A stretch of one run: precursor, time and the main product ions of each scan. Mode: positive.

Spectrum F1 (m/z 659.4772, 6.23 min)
- 227.201/100%
- 659.479/25%
- 228.205/17%
- 133.085/14%
- 641.448/13%
- 89.059/10%
- 177.112/8%
- 642.451/5%
- 221.138/4%
- 656.446/3%
- 291.233/3%
- 656.944/3%
- 87.043/3%
- 199.125/2%
- 243.152/2%
- 265.166/2%
- 247.206/2%
- 650.403/2%
- 643.453/2%
- 650.905/2%
- 463.254/2%
- 127.148/1%
- 121.064/1%
- 229.208/1%
- 155.099/1%
- 165.092/1%
- 648.430/1%

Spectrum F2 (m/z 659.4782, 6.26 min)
- 227.201/100%
- 659.477/19%
- 228.204/16%
- 641.448/14%
- 133.085/11%
- 89.059/9%
- 177.112/7%
- 642.450/6%
- 656.441/4%
- 221.139/3%
- 291.230/2%
- 121.064/2%
- 243.152/2%
- 463.254/2%
- 247.207/2%
- 650.406/2%
- 87.043/2%
- 656.943/2%
- 657.447/1%
- 199.127/1%
- 265.165/1%
- 333.219/1%
- 165.093/1%
- 124.080/1%
- 359.277/1%
- 131.069/1%

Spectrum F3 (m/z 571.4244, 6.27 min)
- 227.200/100%
- 553.394/18%
- 228.204/16%
- 571.425/10%
- 133.086/6%
- 89.059/6%
- 554.397/5%
- 177.112/4%
- 375.197/1%
- 229.205/1%
- 555.403/1%
- 121.065/1%
- 562.351/1%
- 221.139/1%
- 291.231/1%

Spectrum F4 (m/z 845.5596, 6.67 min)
- 845.561/100%
- 843.538/9%
- 842.613/3%
- 133.085/2%
- 503.306/2%
- 841.606/2%
- 843.473/2%
- 177.112/2%
- 841.454/2%
- 769.453/1%
- 842.432/1%
- 303.265/1%
- 611.358/1%
- 525.289/1%
- 89.061/1%
- 842.512/1%
- 409.303/1%
- 668.351/1%
- 163.107/1%
- 766.525/1%
- 87.043/1%
- 473.302/1%
- 134.089/1%
- 526.293/1%
- 558.552/1%
- 293.227/1%
- 304.271/1%
- 841.552/1%

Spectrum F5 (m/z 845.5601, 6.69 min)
- 845.559/100%
- 843.543/30%
- 841.452/4%
- 611.344/3%
- 841.605/3%
- 133.083/3%
- 89.061/2%
- 843.448/2%
- 303.277/2%
- 227.201/2%
- 842.428/2%
- 185.118/2%
- 201.176/2%
- 247.210/2%
- 540.341/2%
- 199.144/2%
- 375.197/2%
- 133.099/2%
- 210.121/2%
- 579.355/2%
- 837.190/2%
- 843.005/2%
- 769.436/2%
- 782.429/2%
- 121.101/2%
- 145.099/2%
- 266.201/2%
- 842.599/2%

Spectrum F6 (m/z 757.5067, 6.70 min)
- 757.509/100%
- 754.407/17%
- 755.412/7%
- 753.401/6%
- 694.385/4%
- 755.491/3%
- 177.111/2%
- 634.367/2%
- 754.791/2%
- 157.122/2%
- 693.387/2%
- 573.338/2%
- 574.341/1%
- 437.230/1%
- 304.268/1%
- 754.551/1%
- 133.088/1%
- 415.256/1%
- 514.330/1%
- 513.311/1%
- 303.263/1%
- 755.144/1%
- 416.267/1%
- 695.386/1%
- 754.925/1%
- 87.046/1%
- 633.359/1%
- 683.397/1%

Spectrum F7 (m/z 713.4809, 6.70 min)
- 713.481/100%
- 710.777/5%
- 393.209/4%
- 711.455/3%
- 133.084/2%
- 710.427/2%
- 304.272/2%
- 711.389/2%
- 655.376/1%
- 711.105/1%
- 307.273/1%
- 87.042/1%
- 613.337/1%
- 149.099/1%
- 254.138/1%
- 188.163/1%
- 177.109/1%
- 188.110/1%
- 692.732/1%
- 247.211/1%
- 457.504/1%
- 336.230/1%
- 650.900/1%
- 633.504/1%
- 221.134/1%
- 255.245/1%
- 373.242/1%
- 623.358/1%

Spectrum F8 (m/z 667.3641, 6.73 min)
- 667.369/100%
- 665.391/24%
- 607.348/21%
- 487.307/13%
- 327.206/12%
- 547.328/11%
- 427.286/8%
- 303.267/7%
- 548.331/7%
- 608.351/7%
- 664.498/7%
- 133.085/5%
- 147.115/5%
- 328.197/4%
- 105.068/4%
- 605.348/4%
- 606.370/3%
- 304.269/3%
- 285.258/3%
- 107.088/3%
- 347.170/3%
- 131.087/3%
- 488.305/3%
- 177.114/2%
- 95.084/2%
- 209.114/2%
- 664.393/2%
- 144.078/2%

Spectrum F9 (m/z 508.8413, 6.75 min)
- 255.233/100%
- 507.294/35%
- 146.060/22%
- 190.051/19%
- 447.267/14%
- 256.237/13%
- 387.250/13%
- 227.199/13%
- 221.140/11%
- 500.826/10%
- 89.060/10%
- 117.090/9%
- 506.304/8%
- 129.067/8%
- 508.843/8%
- 208.057/7%
- 155.099/6%
- 327.230/6%
- 81.032/6%
- 422.243/6%
- 228.202/6%
- 364.304/6%
- 370.350/6%
- 151.147/5%
- 465.472/5%
- 504.322/5%
- 171.007/5%
- 281.055/5%

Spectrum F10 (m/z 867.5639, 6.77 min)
- 867.564/100%
- 255.232/9%
- 256.237/6%
- 863.617/6%
- 864.617/4%
- 639.350/2%
- 865.484/2%
- 864.499/2%
- 747.429/1%
- 177.110/1%
- 247.208/1%
- 864.552/1%
- 353.220/1%
- 865.030/1%
- 683.505/1%
- 133.082/1%
- 199.140/1%
- 687.301/1%
- 846.581/1%
- 147.119/1%
- 863.522/1%
- 796.883/1%
- 151.111/1%
- 683.375/1%
- 297.119/1%
- 809.442/1%
- 525.339/1%
- 863.842/1%

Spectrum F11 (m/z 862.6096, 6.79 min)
- 255.232/100%
- 862.611/52%
- 256.235/18%
- 89.058/7%
- 133.086/4%
- 845.585/3%
- 846.600/3%
- 859.495/3%
- 177.112/3%
- 860.566/2%
- 859.532/2%
- 858.451/2%
- 253.217/2%
- 860.515/2%
- 221.140/2%
- 563.377/2%
- 525.339/1%
- 191.098/1%
- 705.422/1%
- 796.468/1%
- 235.113/1%
- 388.306/1%
- 316.155/1%
- 564.359/1%
- 387.161/1%
- 728.448/1%
- 807.429/1%
- 159.125/1%

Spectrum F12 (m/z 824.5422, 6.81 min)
- 824.544/100%
- 255.233/3%
- 595.334/2%
- 256.237/2%
- 89.059/1%
- 239.152/1%
- 821.584/1%
- 763.404/1%
- 820.592/1%

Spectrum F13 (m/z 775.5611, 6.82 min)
- 255.233/100%
- 256.235/23%
- 775.558/23%
- 757.530/9%
- 133.084/7%
- 89.059/6%
- 551.302/5%
- 177.110/4%
- 257.239/3%
- 758.537/2%
- 773.453/2%
- 221.142/1%
- 772.453/1%
- 211.207/1%
- 759.542/1%
- 134.094/1%
- 343.287/1%
- 115.072/1%

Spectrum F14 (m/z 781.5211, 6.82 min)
- 779.513/100%
- 781.521/14%
- 551.305/1%

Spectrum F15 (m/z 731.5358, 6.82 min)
- 255.232/100%
- 731.534/18%
- 256.235/16%
- 713.510/9%
- 133.086/7%
- 89.059/4%
- 257.239/3%
- 177.110/3%
- 714.509/2%
- 491.338/2%
- 507.273/2%
- 121.101/2%
- 95.087/1%
- 551.349/1%
- 145.096/1%
- 729.520/1%
- 134.089/1%
- 432.330/1%
- 715.510/1%
- 728.422/1%
- 671.398/1%
- 175.148/1%

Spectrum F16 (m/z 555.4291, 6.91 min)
- 255.232/100%
- 537.403/19%
- 256.235/17%
- 538.405/7%
- 555.428/7%
- 553.333/3%
- 89.059/2%
- 539.408/2%
- 177.112/2%
- 257.237/2%
- 133.086/2%
- 553.272/1%
- 331.172/1%

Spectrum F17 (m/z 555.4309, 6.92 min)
- 255.232/100%
- 537.399/19%
- 256.236/16%
- 555.428/8%
- 538.403/6%
- 553.334/6%
- 89.059/4%
- 133.084/3%
- 257.237/2%
- 177.113/2%
- 552.265/1%
- 553.276/1%

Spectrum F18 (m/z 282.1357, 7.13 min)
- 252.129/100%
- 282.137/85%
- 241.121/67%
- 243.119/27%
- 264.124/22%
- 242.128/18%
- 222.110/15%
- 107.087/14%
- 229.121/14%
- 207.093/14%
- 215.105/13%
- 259.136/10%
- 109.004/9%
- 229.188/8%
- 247.239/8%
- 253.126/8%
- 245.234/8%
- 261.122/7%
- 271.803/6%
- 195.103/6%
- 266.252/6%
- 126.970/6%
- 231.125/6%
- 259.893/6%
- 243.158/5%
- 250.124/5%
- 252.297/5%
- 263.230/5%

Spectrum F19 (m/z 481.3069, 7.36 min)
- 481.306/100%
- 283.265/30%
- 89.060/5%
- 177.112/4%
- 133.082/4%
- 284.270/4%
- 479.338/3%
- 285.271/2%
- 210.120/2%
- 134.087/2%
- 155.102/2%
- 239.233/1%
- 149.139/1%
- 120.077/1%
- 470.946/1%
- 137.135/1%
- 257.179/1%
- 175.098/1%
- 109.097/1%
- 180.182/1%
- 341.196/1%
- 99.080/1%
- 125.002/1%
- 146.090/1%
- 299.246/1%
- 87.043/1%
- 145.083/1%
- 221.139/1%

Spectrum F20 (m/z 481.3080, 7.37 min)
- 481.309/100%
- 283.260/23%
- 479.336/11%
- 89.061/4%
- 284.265/4%
- 133.082/4%
- 203.129/3%
- 255.232/2%
- 355.239/2%
- 186.117/2%
- 188.093/2%
- 81.068/2%
- 188.069/2%
- 256.283/2%
- 173.081/2%
- 247.245/2%
- 166.090/2%
- 135.087/2%
- 240.223/1%
- 256.237/1%
- 479.270/1%
- 131.070/1%
- 153.125/1%
- 177.116/1%
- 300.241/1%
- 377.238/1%
- 468.865/1%
- 329.262/1%

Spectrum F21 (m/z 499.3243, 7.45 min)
- 499.319/100%
- 261.259/18%
- 89.059/16%
- 252.028/14%
- 380.706/13%
- 440.353/13%
- 166.097/13%
- 321.276/12%
- 195.138/10%
- 381.302/10%
- 87.044/9%
- 165.081/9%
- 167.930/9%
- 441.314/9%
- 163.146/8%
- 157.126/8%
- 191.184/8%
- 213.796/8%
- 221.141/8%
- 227.199/8%
- 368.306/8%
- 437.312/8%
- 81.025/8%
- 338.877/8%
- 362.242/8%
- 461.407/8%
- 230.166/8%
- 497.324/8%

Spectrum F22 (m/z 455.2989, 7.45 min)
- 455.297/100%
- 306.164/6%
- 193.134/6%
- 254.178/6%
- 433.277/6%
- 256.240/5%
- 133.071/4%
- 274.043/4%
- 410.351/4%
- 383.381/4%
- 368.166/4%
- 282.288/4%
- 261.257/3%
- 321.274/3%
- 297.224/3%
- 161.059/3%
- 283.253/3%
- 453.184/3%
- 453.325/3%
- 98.985/3%
- 203.849/3%
- 305.245/3%

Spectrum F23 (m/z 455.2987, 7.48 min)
- 455.298/100%
- 453.325/11%
- 110.108/4%
- 353.211/4%
- 384.274/4%
- 256.258/4%
- 371.914/4%
- 149.123/3%
- 121.103/3%
- 228.093/3%
- 267.178/3%
- 283.262/3%
- 394.321/3%
- 285.187/2%
- 335.307/2%

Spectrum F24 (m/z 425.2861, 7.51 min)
- 425.290/100%
- 131.063/7%
- 308.276/6%
- 320.165/6%
- 423.202/6%
- 146.046/5%
- 405.259/5%
- 411.289/5%
- 133.083/5%
- 289.237/5%
- 135.114/5%
- 217.191/5%
- 85.098/5%
- 201.156/5%
- 303.265/5%
- 353.831/5%
- 411.313/4%
- 313.178/4%
- 422.045/4%

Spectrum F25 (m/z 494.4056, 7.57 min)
- 283.263/100%
- 284.267/20%
- 477.380/13%
- 494.407/4%
- 478.381/4%
- 285.268/3%
- 133.085/2%
- 479.384/1%

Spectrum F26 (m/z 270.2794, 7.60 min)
- 270.279/100%
- 85.101/3%

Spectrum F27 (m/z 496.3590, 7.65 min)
- 494.564/100%
- 133.085/46%
- 177.111/40%
- 89.056/21%
- 199.127/20%
- 243.153/17%
- 99.082/16%
- 117.081/15%
- 178.111/14%
- 494.491/14%
- 168.104/14%
- 210.120/14%
- 371.275/14%
- 158.129/12%
- 175.133/12%
- 199.073/12%
- 164.105/12%
- 128.050/11%
- 371.216/11%
- 102.067/11%
- 87.041/11%
- 166.088/11%
- 283.259/11%
- 144.079/10%
- 414.776/10%
- 471.349/10%
- 407.257/10%
- 494.846/10%

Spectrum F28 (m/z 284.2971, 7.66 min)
- 284.296/100%
- 127.152/11%
- 85.101/10%
- 86.105/9%
- 139.110/8%
- 163.150/7%
- 176.081/6%
- 115.071/5%
- 127.070/5%
- 247.252/5%
- 232.905/5%

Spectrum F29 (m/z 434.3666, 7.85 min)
- 98.984/100%
- 279.231/24%
- 116.994/21%
- 77.061/13%
- 280.238/10%
- 432.349/9%
- 95.085/8%
- 283.267/8%
- 93.071/8%
- 79.055/7%
- 281.135/6%
- 81.067/6%
- 209.100/6%
- 117.095/6%
- 227.204/6%
- 398.330/5%
- 281.101/5%
- 378.941/5%
- 267.166/4%
- 155.007/4%
- 210.105/4%
- 225.179/4%

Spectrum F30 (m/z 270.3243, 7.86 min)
- 235.206/100%
- 233.204/46%
- 131.060/39%

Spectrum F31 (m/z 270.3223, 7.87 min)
- 85.102/100%
- 224.021/38%
- 99.121/30%
- 167.150/29%
- 226.255/21%

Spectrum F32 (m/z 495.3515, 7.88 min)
- 311.295/100%
- 133.087/43%
- 89.058/31%
- 312.300/19%
- 177.111/10%
- 313.300/9%
- 155.097/6%
- 315.315/5%
- 493.339/5%
- 367.407/4%
- 81.069/4%
- 87.039/4%
- 492.405/4%
- 477.385/4%
- 193.116/3%
- 193.198/3%
- 435.359/3%
- 224.157/3%
- 190.118/3%
- 102.068/3%
- 134.092/3%
- 171.116/3%
- 299.276/3%
- 136.119/2%
- 173.152/2%
- 141.164/2%
- 156.047/2%
- 95.089/2%

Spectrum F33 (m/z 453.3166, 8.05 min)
- 453.321/100%
- 192.171/9%
- 196.954/8%
- 207.211/8%
- 85.102/7%
- 222.960/6%
- 291.080/6%
- 409.253/6%
- 451.029/6%
- 98.971/6%
- 321.274/6%
- 295.034/5%
- 95.084/5%
- 165.088/5%
- 267.168/5%
- 413.041/4%

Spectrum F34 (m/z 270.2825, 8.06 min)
- 194.163/100%
- 254.248/66%
- 85.097/55%
- 155.182/47%
- 231.248/43%
- 83.079/38%
- 156.007/38%

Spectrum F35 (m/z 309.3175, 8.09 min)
- 309.313/100%
- 85.101/74%
- 83.084/42%
- 239.235/42%
- 117.091/39%
- 214.873/36%
- 227.181/36%
- 260.235/36%
- 229.081/26%
- 123.114/24%

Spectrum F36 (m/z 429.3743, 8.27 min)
- 429.378/100%
- 165.092/75%
- 177.090/21%
- 166.097/13%
- 144.078/13%
- 131.086/12%
- 427.315/12%
- 163.110/12%
- 149.094/11%
- 219.135/11%
- 191.111/9%
- 162.107/9%
- 97.105/8%
- 159.118/8%
- 125.132/8%
- 163.020/8%
- 144.097/7%
- 109.103/7%
- 173.101/7%
- 427.198/7%
- 141.130/7%
- 95.084/7%
- 123.078/6%
- 205.097/6%
- 205.124/6%
- 120.091/6%
- 299.077/6%
- 311.293/6%

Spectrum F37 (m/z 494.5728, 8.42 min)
- 494.567/100%
- 98.984/11%
- 155.007/3%
- 439.374/3%
- 385.251/3%
- 283.179/2%
- 182.112/2%
- 451.327/2%
- 176.135/2%
- 492.552/2%
- 407.297/2%
- 477.366/2%
- 267.173/2%
- 478.355/2%
- 175.142/2%
- 233.167/2%
- 390.670/2%
- 171.076/2%
- 302.800/2%
- 492.842/2%
- 157.145/2%
- 270.304/2%
- 373.318/2%
- 457.393/2%
- 489.832/2%
- 180.182/2%
- 465.380/2%
- 85.100/1%

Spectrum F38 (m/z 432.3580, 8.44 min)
- 98.984/100%
- 432.358/35%
- 430.291/18%
- 116.998/17%
- 191.106/13%
- 213.008/12%
- 192.109/12%
- 121.063/11%
- 415.354/11%
- 414.354/11%
- 430.374/11%
- 163.110/10%
- 229.005/10%
- 362.753/10%
- 197.007/10%
- 164.082/10%
- 281.141/9%
- 163.143/9%
- 267.087/9%
- 393.779/9%
- 430.332/9%
- 111.115/8%
- 151.081/8%
- 81.067/8%
- 180.980/8%
- 231.216/8%
- 110.103/7%
- 340.275/7%

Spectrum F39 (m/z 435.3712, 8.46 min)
- 98.983/100%
- 267.174/13%
- 433.297/9%
- 394.323/8%
- 406.410/8%
- 116.991/7%
- 194.991/7%
- 133.086/5%
- 210.163/5%
- 213.010/5%
- 223.150/5%
- 269.091/5%
- 433.253/5%
- 80.058/4%
- 180.001/4%
- 197.013/4%
- 271.040/4%
- 229.007/4%
- 198.988/3%
- 179.976/3%
- 210.990/3%
- 416.316/3%

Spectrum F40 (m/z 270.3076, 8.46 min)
- 85.101/100%
- 161.095/40%
- 100.112/27%
- 251.205/27%

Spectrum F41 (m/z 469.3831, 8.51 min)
- 469.390/100%
- 466.538/46%
- 467.536/26%
- 467.362/13%
- 467.329/10%
- 193.156/7%
- 467.496/7%
- 450.419/7%
- 467.192/7%
- 466.326/6%
- 194.199/5%
- 97.102/5%
- 300.236/5%
- 271.227/5%
- 299.111/5%
- 399.236/5%
- 465.563/5%
- 409.181/4%
- 438.325/4%
- 466.301/4%
- 420.299/4%
- 434.378/4%

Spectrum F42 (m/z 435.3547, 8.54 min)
- 98.984/100%
- 433.302/13%
- 180.982/7%
- 213.009/7%
- 433.359/7%
- 179.002/5%
- 282.103/3%
- 145.099/3%
- 214.991/3%
- 116.996/3%
- 164.977/3%
- 357.227/3%
- 182.972/2%
- 199.172/2%
- 85.099/2%
- 177.116/2%
- 341.253/2%
- 416.349/2%
- 215.987/2%
- 166.983/1%
- 210.990/1%

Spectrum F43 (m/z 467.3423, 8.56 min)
- 89.059/100%
- 270.235/71%
- 324.291/58%
- 98.987/55%
- 163.147/53%
- 344.185/53%
- 447.400/53%
- 239.136/47%
- 457.849/47%
- 192.001/45%
- 221.103/45%
- 396.325/45%
- 449.362/45%
- 177.119/44%
- 219.210/44%
- 227.195/44%
- 241.819/44%
- 216.177/42%
- 147.113/40%
- 274.054/40%
- 257.122/38%
- 213.187/35%
- 408.248/35%
- 450.425/35%
- 85.102/33%
- 204.086/33%
- 463.275/33%
- 95.084/31%

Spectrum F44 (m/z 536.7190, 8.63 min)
- 282.277/100%
- 117.090/76%
- 186.125/49%
- 233.173/46%
- 87.042/43%
- 175.133/29%
- 273.698/28%
- 215.146/27%
- 137.107/22%
- 259.843/15%
- 301.063/15%
- 339.347/15%
- 371.105/15%
- 173.115/14%
- 195.146/12%
- 297.081/12%
- 347.181/12%
- 169.035/11%
- 216.153/10%
- 274.182/10%
- 331.212/10%
- 292.123/10%
- 358.002/10%
- 428.344/10%
- 149.041/10%
- 392.190/10%
- 291.213/9%
- 363.370/9%

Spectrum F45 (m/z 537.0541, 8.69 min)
- 282.278/100%
- 117.090/65%
- 175.130/29%
- 87.041/26%
- 233.174/24%
- 81.030/23%
- 299.308/22%
- 215.147/21%
- 283.278/20%
- 115.078/20%
- 186.132/17%
- 349.259/16%
- 447.292/16%
- 281.296/16%
- 156.135/15%
- 273.187/14%
- 135.098/13%
- 340.319/12%
- 302.199/12%
- 311.292/11%
- 313.193/11%
- 389.224/10%
- 358.212/10%
- 244.172/9%
- 286.012/9%
- 368.144/9%
- 489.408/9%
- 300.698/9%

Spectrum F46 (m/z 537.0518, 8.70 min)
- 282.281/100%
- 117.090/83%
- 175.134/55%
- 233.178/53%
- 215.145/44%
- 299.314/28%
- 283.277/24%
- 291.213/23%
- 87.044/22%
- 186.122/22%
- 99.079/21%
- 281.302/20%
- 273.186/18%
- 371.109/18%
- 225.040/16%
- 198.911/13%
- 340.333/13%
- 235.160/12%
- 237.998/11%
- 485.292/11%
- 215.064/10%
- 244.152/10%
- 465.349/10%
- 100.075/10%
- 186.172/10%
- 189.120/10%
- 301.303/10%
- 339.187/9%

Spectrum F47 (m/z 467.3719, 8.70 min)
- 467.370/100%
- 126.022/16%
- 465.201/9%
- 359.270/9%
- 299.059/7%
- 437.135/7%
- 409.176/6%
- 347.167/6%
- 368.177/6%
- 464.542/6%
- 327.130/5%
- 382.204/5%
- 225.063/5%
- 465.522/5%
- 229.195/5%
- 233.163/5%
- 464.286/5%
- 361.031/4%
- 423.341/4%
- 99.115/4%
- 257.103/4%
- 425.298/4%
- 449.335/4%
- 465.343/4%
- 302.001/4%
- 431.084/4%
- 464.651/4%
- 438.856/3%

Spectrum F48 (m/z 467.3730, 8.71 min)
- 467.367/100%
- 89.058/17%
- 186.227/13%
- 246.080/13%
- 431.390/12%
- 356.077/11%
- 256.169/9%
- 267.149/9%
- 451.450/9%
- 126.027/8%
- 452.458/8%
- 81.069/8%
- 301.055/8%
- 430.135/8%
- 323.234/7%
- 95.084/7%
- 270.277/7%
- 456.156/6%
- 465.263/6%
- 465.136/6%
- 121.099/5%
- 289.079/5%
- 460.542/5%

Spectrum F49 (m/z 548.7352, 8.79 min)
- 117.090/100%
- 175.132/77%
- 146.111/52%
- 233.174/31%
- 291.217/26%
- 176.138/21%
- 157.118/17%
- 135.103/15%
- 213.149/14%
- 533.448/14%
- 118.091/13%
- 171.140/13%
- 124.090/13%
- 282.279/12%
- 546.355/11%
- 299.211/11%
- 407.310/11%
- 138.138/11%
- 546.507/11%
- 82.063/10%
- 501.657/10%
- 108.082/9%
- 292.227/9%
- 349.259/9%
- 87.041/9%
- 187.114/9%
- 203.125/9%
- 227.190/9%

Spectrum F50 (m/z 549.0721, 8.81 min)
- 117.090/100%
- 175.132/95%
- 233.168/40%
- 99.079/39%
- 115.073/26%
- 108.085/26%
- 146.111/21%
- 177.114/19%
- 546.372/18%
- 193.117/14%
- 405.903/12%
- 519.306/11%
- 117.061/11%
- 157.119/11%
- 179.140/10%
- 203.165/10%
- 330.995/10%
- 367.277/10%
- 204.154/9%
- 528.405/9%
- 547.554/9%
- 119.084/8%
- 176.132/8%
- 203.040/8%
- 294.318/8%
- 427.312/8%
- 433.196/8%
- 524.318/8%

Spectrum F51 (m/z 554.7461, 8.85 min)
- 117.091/100%
- 175.133/63%
- 215.147/29%
- 186.125/21%
- 81.031/20%
- 99.079/18%
- 124.085/18%
- 233.178/18%
- 244.168/17%
- 87.041/15%
- 234.175/11%
- 118.094/11%
- 95.084/10%
- 221.155/10%
- 227.201/10%
- 155.104/9%
- 89.058/9%
- 135.100/8%
- 302.213/8%
- 146.114/7%
- 329.270/6%
- 537.516/6%
- 355.262/6%
- 163.141/6%
- 195.153/6%
- 375.314/6%
- 101.057/6%
- 233.142/6%

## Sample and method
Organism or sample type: Homo sapiens
Instrument: maXis
Study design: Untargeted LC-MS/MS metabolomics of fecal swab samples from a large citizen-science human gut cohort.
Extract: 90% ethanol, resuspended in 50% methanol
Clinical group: healthy
Material: feces
Dataset: AmericanGut3K dataset
